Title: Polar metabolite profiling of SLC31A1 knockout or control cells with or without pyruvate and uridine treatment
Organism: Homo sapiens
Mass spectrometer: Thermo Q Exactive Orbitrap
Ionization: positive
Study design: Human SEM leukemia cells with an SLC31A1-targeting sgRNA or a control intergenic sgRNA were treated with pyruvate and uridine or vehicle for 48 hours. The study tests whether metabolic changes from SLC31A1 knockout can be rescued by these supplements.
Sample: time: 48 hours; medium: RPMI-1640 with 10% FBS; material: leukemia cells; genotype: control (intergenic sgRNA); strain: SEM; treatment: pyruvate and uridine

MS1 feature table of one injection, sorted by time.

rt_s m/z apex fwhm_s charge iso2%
527 407.080 8.6e4 22 - -
527 434.111 7.7e4 12 - -
527 449.089 7.5e4 6 - -
527 286.112 7.4e4 19 - -
527 359.058 7.1e4 33 - -
527 115.050 7.1e4 31 - -
527 209.044 6.8e4 18 - -
528 306.081 2.3e5 21 - -
528 218.066 2.3e5 19 - -
528 249.060 1.9e5 15 - -
528 426.123 1.9e5 43 - -
528 611.081 1.8e5 12 - -
528 143.048 1.7e5 12 - -
528 307.065 1.5e5 27 - -
528 295.084 1.5e5 13 - -
528 318.092 1.5e5 10 - -
528 370.096 1.2e5 18 - -
528 423.123 1.1e5 18 - -
528 407.128 8.9e4 16 - -
528 414.059 8.1e4 9 - -
528 207.061 6.9e4 13 - -
530 486.071 3.6e5 19 1 -
530 248.076 3.6e5 24 - -
530 95.013 2.9e5 18 - -
530 232.042 2.9e5 18 - -
530 237.006 2.8e5 15 - -
530 255.016 2.2e5 16 - -
530 312.092 2.1e5 33 - -
530 98.984 2.0e5 10 - -
530 243.049 1.1e5 31 - -
530 234.060 1.1e5 33 - -
530 491.100 8.3e4 13 - -
530 323.079 7.9e4 12 - -
531 199.021 3.8e5 16 - -
531 206.066 3.2e5 15 - -
531 416.066 2.9e5 25 - -
531 347.095 2.2e5 21 - -
531 394.077 2.2e5 18 - -
531 181.097 2.2e5 31 - -
531 374.129 1.7e5 10 - -
531 97.027 1.5e5 16 - -
531 435.018 1.5e5 16 - -
531 308.097 9.7e4 7 - -
531 486.144 8.8e4 13 - -
531 92.016 8.6e4 6 - -
531 301.066 8.2e4 9 - -
533 72.081 3.6e5 12 - -
533 433.107 2.8e5 36 - -
533 288.069 2.8e5 15 - -
533 248.035 1.9e5 13 - -
533 274.092 1.9e5 19 - -
533 373.036 1.8e5 13 - -
533 276.998 1.7e5 16 - -
533 436.106 1.2e5 22 - -
533 246.108 1.2e5 46 - -
533 87.016 1.0e5 10 - -
533 205.082 9.8e4 18 - -
533 373.074 9.5e4 79 - -
533 329.086 8.9e4 28 - -
534 532.088 3.9e5 12 - -
534 147.069 3.5e5 16 - -
534 130.088 2.9e5 18 - -
534 405.099 2.2e5 28 - -
534 693.129 1.4e5 41 - -
534 430.063 1.4e5 16 - -
534 270.054 1.3e5 33 - -
534 531.092 1.3e5 19 - -
534 431.077 1.2e5 46 - -
534 159.029 1.2e5 15 - -
534 197.056 1.1e5 21 - -
534 401.068 9.5e4 16 - -
534 344.096 9.0e4 40 - -
534 311.050 8.7e4 7 - -
534 433.329 8.2e4 34 - -
534 305.049 7.2e4 15 - -
536 375.039 2.6e5 25 1 -
536 442.117 1.2e5 16 - -
536 351.042 1.2e5 10 - -
536 456.070 1.1e5 30 - -
536 327.070 1.1e5 28 - -
536 170.117 9.8e4 12 - -
536 101.016 9.6e4 34 - -
536 158.045 8.2e4 30 - -
536 177.160 7.7e4 12 - -
536 337.074 7.2e4 9 - -
537 339.069 2.6e5 28 - -
537 345.079 1.3e5 41 - -
537 330.064 1.3e5 24 - -
537 381.112 1.2e5 25 - -
537 460.053 1.1e5 25 - -
537 178.122 1.0e5 15 - -
537 421.107 9.5e4 22 - -
537 168.085 9.2e4 21 - -
537 446.084 8.6e4 12 - -
537 368.117 8.5e4 31 - -
539 85.052 2.2e5 12 - -
539 370.050 1.5e5 24 - -
539 420.317 1.0e5 40 - -
539 216.050 1.0e5 31 - -
539 318.080 8.6e4 24 - -
